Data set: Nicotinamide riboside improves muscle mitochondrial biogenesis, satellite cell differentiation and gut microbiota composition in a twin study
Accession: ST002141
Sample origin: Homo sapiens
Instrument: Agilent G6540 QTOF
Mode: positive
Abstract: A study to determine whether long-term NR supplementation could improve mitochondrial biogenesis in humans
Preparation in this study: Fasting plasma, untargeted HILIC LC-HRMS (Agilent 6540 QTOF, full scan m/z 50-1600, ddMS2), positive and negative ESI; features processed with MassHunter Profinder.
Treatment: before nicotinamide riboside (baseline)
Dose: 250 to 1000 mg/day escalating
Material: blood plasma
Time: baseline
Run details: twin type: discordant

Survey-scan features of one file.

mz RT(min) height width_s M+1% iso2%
999.676 1.27 8.4e2 4 - -
428.337 1.27 8.4e2 18 - -
619.258 1.27 7.9e2 3 - -
598.315 1.27 7.8e2 2 - -
609.228 1.27 7.2e2 2 - -
351.329 1.27 5.7e2 10 - -
1029.688 1.27 4.9e2 2 - -
243.207 1.27 4.6e2 9 - -
600.329 1.27 4.2e2 3 - -
385.354 1.27 4.2e2 6 - -
717.553 1.28 1.2e3 6 43 -
598.384 1.28 1.1e3 4 - -
601.267 1.28 6.8e2 6 - -
202.179 1.28 4.8e2 4 - -
372.275 1.28 4.6e2 15 - -
169.134 1.28 3.9e2 8 - -
128.082 1.29 1.3e3 3 - -
1037.656 1.29 1.2e3 5 - -
566.454 1.29 1.2e3 4 47 -
590.456 1.29 1.1e3 4 - -
466.328 1.29 9.7e2 4 - -
975.676 1.29 7.0e2 4 - -
229.198 1.29 6.4e2 10 - -
170.128 1.29 4.5e2 12 - -
1277.896 1.29 4.4e2 3 - -
1013.656 1.30 2.0e3 3 75 -
638.402 1.30 7.4e2 3 - -
1096.600 1.30 5.4e2 2 - -
290.284 1.30 5.1e2 5 - -
309.296 1.30 4.4e2 7 - -
1080.562 1.30 4.3e2 2 - -
665.464 1.30 4.1e2 10 - -
595.257 1.31 1.0e3 3 - -
585.229 1.31 9.9e2 4 - -
574.316 1.31 7.9e2 3 - -
172.169 1.31 6.8e2 3 - -
213.142 1.31 4.6e2 9 - -
989.655 1.32 1.5e3 2 51 -
590.321 1.32 1.4e3 4 - -
720.578 1.32 7.2e2 6 - -
109.076 1.32 5.6e2 4 - -
788.606 1.32 4.7e2 5 - -
178.158 1.32 4.4e2 13 - -
272.186 1.33 1.6e3 4 - -
582.296 1.33 9.8e2 3 - -
1135.675 1.33 9.0e2 2 - -
590.380 1.33 8.4e2 4 - -
167.092 1.33 7.7e2 3 - -
289.292 1.33 5.3e2 18 - -
1117.715 1.33 4.6e2 2 - -
562.423 1.33 4.3e2 4 - -
251.157 1.33 3.9e2 12 - -
217.014 1.34 1.6e3 7 - -
776.513 1.34 8.3e2 4 54 -
1061.651 1.34 7.6e2 5 - -
219.012 1.34 6.4e2 7 - -
316.321 1.34 6.3e2 15 - -
562.325 1.35 1.8e3 5 38 -
172.120 1.36 1.9e3 3 - -
506.360 1.36 1.8e3 5 39 -
136.048 1.36 1.3e3 5 - -
527.431 1.36 1.3e3 10 - -
1571.095 1.36 9.4e2 2 80 -
72.044 1.36 6.8e2 2 - -
688.520 1.36 5.0e2 27 - -
624.294 1.36 4.8e2 4 - -
1589.052 1.37 1.1e3 3 79 106
175.988 1.37 1.0e3 4 - -
454.372 1.37 4.0e2 10 - -
1098.625 1.37 3.8e2 2 - -
1567.066 1.38 1.7e3 3 79 80
86.096 1.38 1.2e3 3 - -
536.404 1.38 1.2e3 3 - -
152.022 1.38 7.8e2 3 - -
223.217 1.38 4.0e2 7 - -
672.289 1.39 2.2e3 3 - -
396.163 1.39 1.6e3 3 - -
1085.655 1.39 1.1e3 4 - -
610.371 1.39 7.9e2 4 - -
621.273 1.39 7.6e2 4 - -
1588.040 1.39 6.0e2 3 - -
151.062 1.39 4.7e2 4 - -
601.472 1.39 4.6e2 14 - -
1565.054 1.40 9.4e2 2 119 -
171.150 1.40 9.2e2 3 - -
330.228 1.40 8.1e2 2 - -
1055.698 1.40 7.0e2 3 - -
534.355 1.40 6.7e2 7 - -
1096.614 1.40 5.2e2 5 - -
1081.655 1.40 5.1e2 2 - -
528.434 1.40 4.7e2 12 - -
111.091 1.40 3.8e2 6 - -
987.639 1.41 1.9e3 2 - -
1106.614 1.41 1.7e3 4 61 -
1563.030 1.41 1.2e3 3 - -
584.263 1.41 7.4e2 3 - -
583.256 1.41 7.3e2 3 - -
212.147 1.41 6.6e2 4 - -
271.164 1.41 4.7e2 3 - -
282.278 1.41 4.5e2 2 - -
1055.633 1.42 1.0e3 2 - -
578.390 1.42 7.8e2 3 - -
534.390 1.42 6.1e2 3 - -
257.113 1.42 4.9e2 5 - -
1301.893 1.42 3.9e2 4 - -
1081.600 1.43 1.7e3 4 - -
1558.996 1.43 1.3e3 2 103 102
1053.622 1.43 7.3e2 4 - -
1539.018 1.43 6.9e2 5 - -
1069.573 1.43 4.7e2 4 - -
1532.982 1.44 7.8e2 4 71 -
582.421 1.44 5.5e2 4 - -
166.063 1.45 2.0e3 5 - -
104.107 1.45 9.2e2 4 - -
782.967 1.45 8.6e2 3 74 -
554.390 1.46 2.2e3 4 46 -
1018.126 1.46 2.1e3 2 90 -
313.273 1.46 1.6e3 4 - -
1029.626 1.46 1.5e3 2 75 -
1508.984 1.46 1.4e3 4 94 -
1031.130 1.46 1.3e3 4 70 -
782.464 1.46 4.9e2 4 - -
599.434 1.46 4.5e2 3 - -
409.368 1.46 3.7e2 2 - -
1044.580 1.47 1.5e3 4 52 -
163.123 1.47 1.1e3 2 - -
596.256 1.47 9.3e2 5 - -
770.462 1.47 9.0e2 3 144 -
497.265 1.47 7.3e2 5 - -
1253.902 1.47 5.2e2 2 - -
347.314 1.47 4.1e2 6 - -
595.257 1.48 1.5e3 6 - -
506.321 1.48 8.7e2 5 - -
702.535 1.48 5.2e2 7 - -
318.227 1.48 4.4e2 4 - -
1029.117 1.48 3.7e2 3 - -
987.641 1.49 2.1e3 3 67 -
1011.638 1.49 1.1e3 4 56 -
532.281 1.49 9.8e2 3 - -
208.133 1.49 9.6e2 4 - -
476.313 1.49 6.6e2 4 - -
1035.641 1.49 6.4e2 3 - -
540.304 1.49 5.3e2 5 - -
90.935 1.49 3.9e2 4 - -
975.648 1.51 1.4e3 3 45 -
1001.669 1.51 1.2e3 4 47 -
574.318 1.51 7.6e2 7 - -
206.190 1.51 4.2e2 13 - -
169.131 1.51 4.1e2 3 - -
640.316 1.52 1.1e3 4 - -
807.571 1.52 6.5e2 10 - -
999.649 1.52 5.8e2 4 - -
213.196 1.52 4.5e2 6 - -
330.228 1.52 4.0e2 7 - -
492.310 1.53 1.6e3 5 - -
504.342 1.53 1.2e3 6 - -
504.305 1.53 1.1e3 3 - -
226.180 1.53 9.1e2 27 - -
409.370 1.53 6.3e2 5 - -
268.157 1.53 4.5e2 3 - -
515.412 1.53 4.0e2 17 - -
428.383 1.53 3.9e2 2 - -
702.548 1.53 3.8e2 3 - -
307.144 1.53 3.8e2 3 - -
286.104 1.54 2.1e3 3 19 -
181.084 1.54 1.6e3 3 - -
154.061 1.54 1.5e3 3 - -
492.305 1.54 1.2e3 7 - -
336.316 1.54 1.1e3 4 - -
227.174 1.54 1.1e3 9 - -
493.308 1.54 9.2e2 2 - -
711.099 1.54 7.3e2 4 - -
59.060 1.54 6.2e2 10 - -
300.200 1.54 5.9e2 10 - -
242.221 1.54 5.6e2 23 - -
815.007 1.54 5.4e2 4 - -
316.323 1.54 5.3e2 7 - -
1206.429 1.54 5.0e2 2 - -
171.149 1.54 4.8e2 8 - -
175.001 1.54 4.7e2 3 - -
632.186 1.54 4.4e2 7 - -
675.674 1.54 4.3e2 4 - -
709.101 1.54 3.8e2 4 - -
384.347 1.55 1.4e3 56 - -
159.027 1.55 1.1e3 2 - -
480.308 1.55 8.8e2 4 - -
239.149 1.55 8.4e2 24 - -
351.329 1.55 7.2e2 28 - -
301.118 1.55 6.6e2 5 - -
813.005 1.55 6.0e2 2 - -
280.237 1.55 3.9e2 5 - -
391.281 1.56 6.7e2 6 - -
229.199 1.56 6.5e2 5 - -
440.382 1.56 5.1e2 27 - -
710.207 1.56 4.9e2 14 - -
212.144 1.57 1.2e3 82 - -
480.343 1.57 1.0e3 9 - -
199.129 1.57 6.9e2 6 - -
136.050 1.57 6.3e2 10 - -
541.449 1.57 5.8e2 17 - -
391.287 1.57 5.3e2 7 - -
450.296 1.57 5.3e2 2 - -
60.080 1.58 1.2e3 4 - -
506.266 1.58 1.0e3 4 - -
935.609 1.58 9.1e2 2 - -
146.061 1.58 6.3e2 2 - -
146.027 1.58 5.6e2 6 - -
266.110 1.58 5.4e2 4 - -
111.055 1.58 4.4e2 8 - -
672.525 1.58 4.1e2 12 - -
148.111 1.58 3.8e2 2 - -
664.457 1.59 1.4e3 65 - -
464.282 1.59 1.3e3 5 - -
299.140 1.59 8.0e2 2 - -
382.377 1.59 6.1e2 4 - -
214.180 1.59 5.8e2 10 - -
193.142 1.59 5.5e2 6 - -
349.298 1.59 4.6e2 4 - -
227.128 1.59 4.6e2 6 - -
198.158 1.59 4.2e2 7 - -
209.163 1.59 3.7e2 4 - -
540.366 1.61 6.2e2 4 - -
181.133 1.61 6.1e2 34 - -
301.186 1.62 6.1e2 4 - -
381.341 1.62 5.7e2 12 - -
343.994 1.62 4.5e2 2 - -
396.359 1.63 5.6e2 6 - -
112.050 1.64 2.0e3 3 - -
60.055 1.64 7.6e2 3 - -
292.154 1.64 7.0e2 4 - -
585.226 1.65 5.7e2 5 - -
243.287 1.66 1.1e3 9 - -
251.185 1.66 5.7e2 7 - -
289.293 1.66 4.8e2 11 - -
422.346 1.66 4.2e2 7 - -
157.170 1.66 3.7e2 7 - -
168.122 1.67 7.0e2 19 - -
90.935 1.67 6.8e2 18 - -
119.089 1.67 5.5e2 8 - -
195.186 1.67 5.2e2 7 - -
262.253 1.67 4.7e2 26 - -
466.329 1.68 2.0e3 4 27 -
266.222 1.68 7.7e2 15 - -
378.323 1.68 6.7e2 11 - -
488.310 1.68 6.3e2 3 - -
346.132 1.68 5.8e2 11 - -
498.399 1.68 3.7e2 6 - -
145.985 1.69 6.9e2 8 - -
272.232 1.69 5.6e2 7 - -
195.149 1.69 5.5e2 11 - -
210.159 1.69 5.0e2 10 - -
365.344 1.69 5.0e2 20 - -
364.143 1.69 4.9e2 7 - -
143.117 1.70 2.0e3 5 - -
707.491 1.70 5.0e2 14 - -
347.312 1.70 4.8e2 3 - -
566.569 1.70 4.0e2 13 - -
364.307 1.70 4.0e2 9 - -
777.690 1.71 7.1e2 4 - -
162.128 1.71 6.0e2 6 - -
359.124 1.71 5.9e2 9 - -
173.080 1.71 5.6e2 4 - -
675.677 1.71 4.6e2 8 - -
302.198 1.72 1.6e3 4 - -
391.342 1.72 5.7e2 15 - -
198.157 1.72 3.8e2 10 - -
440.279 1.73 1.5e3 3 - -
464.314 1.73 1.4e3 5 - -
385.350 1.73 5.4e2 26 - -
123.055 1.73 5.0e2 12 - -
283.173 1.73 4.4e2 5 - -
560.332 1.73 4.2e2 3 - -
251.158 1.73 3.9e2 7 - -
339.345 1.74 1.5e3 84 - -
244.191 1.74 1.5e3 31 - -
139.123 1.74 1.4e3 46 - -
548.275 1.74 9.9e2 4 - -
282.280 1.74 8.7e2 7 - -
154.072 1.74 5.3e2 5 - -
454.375 1.74 5.0e2 9 - -
245.191 1.74 3.8e2 9 - -
534.316 1.75 7.4e2 6 - -
171.149 1.75 6.2e2 19 - -
322.286 1.75 6.1e2 12 - -
276.196 1.76 1.3e3 39 - -
524.276 1.76 1.1e3 4 - -
462.262 1.76 5.0e2 4 - -
361.275 1.76 4.9e2 2 - -
131.163 1.76 4.8e2 19 - -
562.350 1.76 4.5e2 5 - -
642.279 1.76 4.3e2 4 - -
703.573 1.76 3.9e2 7 - -
199.130 1.77 8.4e2 18 - -
378.327 1.77 6.8e2 10 - -
229.198 1.77 5.3e2 17 - -
483.326 1.77 5.3e2 4 - -
702.535 1.77 5.3e2 7 - -
285.298 1.78 1.1e3 9 - -
504.308 1.78 8.9e2 4 - -
309.297 1.78 6.3e2 10 - -
142.096 1.78 5.2e2 21 - -
453.346 1.78 4.6e2 6 - -
300.201 1.78 3.9e2 15 - -
428.337 1.79 9.5e2 19 - -
145.985 1.79 8.7e2 7 - -
312.329 1.79 7.5e2 4 - -
288.228 1.79 4.3e2 9 - -
115.086 1.79 3.7e2 9 - -
512.334 1.80 1.6e3 6 37 -
482.324 1.80 1.6e3 4 - -
615.487 1.80 5.6e2 23 - -
460.277 1.80 5.6e2 8 - -
155.118 1.80 4.7e2 9 - -
319.283 1.80 4.4e2 16 - -
372.348 1.80 4.1e2 4 - -
513.419 1.81 8.2e2 27 - -
358.092 1.81 6.8e2 8 - -
528.302 1.81 4.4e2 3 - -
251.157 1.81 4.1e2 6 - -
334.306 1.82 4.0e2 19 - -
498.407 1.82 4.0e2 7 - -
134.118 1.84 1.3e3 4 - -
311.314 1.84 1.3e3 16 - -
279.169 1.84 7.3e2 4 - -
213.143 1.84 4.9e2 9 - -
89.060 1.84 4.6e2 12 - -
105.954 1.85 1.9e3 87 - -
157.133 1.85 8.9e2 6 - -
172.098 1.85 5.8e2 15 - -
213.198 1.85 4.0e2 8 - -
408.333 1.85 3.9e2 9 - -
195.148 1.86 6.2e2 4 - -
279.164 1.86 4.3e2 9 - -
716.549 1.86 4.1e2 9 - -
364.341 1.87 1.9e3 107 - -
145.134 1.87 8.0e2 5 - -
557.446 1.87 6.7e2 21 - -
347.314 1.87 4.5e2 15 - -
277.200 1.87 4.2e2 16 - -
127.122 1.87 3.9e2 4 - -
500.275 1.88 1.6e3 4 - -
227.174 1.88 1.5e3 31 - -
122.081 1.88 1.2e3 13 - -
410.348 1.88 4.5e2 5 - -
337.274 1.88 4.1e2 5 - -
408.180 1.88 4.0e2 12 - -
265.117 1.89 1.5e3 4 - -
287.170 1.89 6.1e2 4 - -
309.300 1.89 4.2e2 9 - -
59.060 1.89 4.0e2 15 - -
100.050 1.90 8.9e2 2 - -
538.350 1.90 8.6e2 4 - -
498.398 1.90 4.2e2 13 - -
181.072 1.91 9.8e2 4 - -
476.276 1.91 7.1e2 5 - -
761.580 1.91 4.6e2 2 - -
688.518 1.91 4.3e2 5 - -
198.159 1.91 4.2e2 8 - -
346.130 1.91 4.0e2 5 - -
454.293 1.92 1.9e3 4 28 -
626.299 1.92 9.8e2 4 - -
395.353 1.92 9.6e2 4 - -
336.317 1.92 9.4e2 25 - -
237.233 1.92 7.1e2 9 - -
168.123 1.92 6.5e2 13 - -
143.154 1.93 8.2e2 5 - -
288.229 1.93 6.2e2 6 - -
197.129 1.93 4.6e2 7 - -
223.217 1.93 3.8e2 16 - -
243.186 1.94 1.1e3 5 - -
485.356 1.94 9.5e2 5 48 -
536.334 1.94 8.3e2 4 - -
243.684 1.94 7.3e2 5 - -
195.185 1.94 7.1e2 2 - -
530.320 1.94 6.2e2 5 - -
410.345 1.94 5.2e2 9 - -
301.121 1.94 5.0e2 3 - -
386.124 1.94 4.9e2 10 - -
422.347 1.94 4.8e2 10 - -
244.264 1.94 4.8e2 6 - -
256.173 1.94 4.8e2 5 - -
181.171 1.94 4.7e2 12 - -
808.582 1.94 3.9e2 13 - -
141.102 1.94 3.7e2 7 - -
310.167 1.95 7.8e2 2 - -
299.139 1.95 7.6e2 6 - -
242.224 1.95 5.0e2 13 - -
127.086 1.95 4.7e2 3 - -
313.155 1.96 9.7e2 4 - -
262.254 1.96 6.4e2 15 - -
708.503 1.96 5.7e2 13 - -
372.274 1.96 5.6e2 15 - -
784.579 1.96 5.3e2 14 - -
454.372 1.96 4.5e2 13 - -
746.562 1.96 4.3e2 34 - -
206.191 1.96 3.7e2 20 - -
564.250 1.97 1.1e3 4 - -
1051.577 1.97 9.6e2 4 - -
112.039 1.97 7.6e2 12 - -
541.449 1.97 5.6e2 20 - -
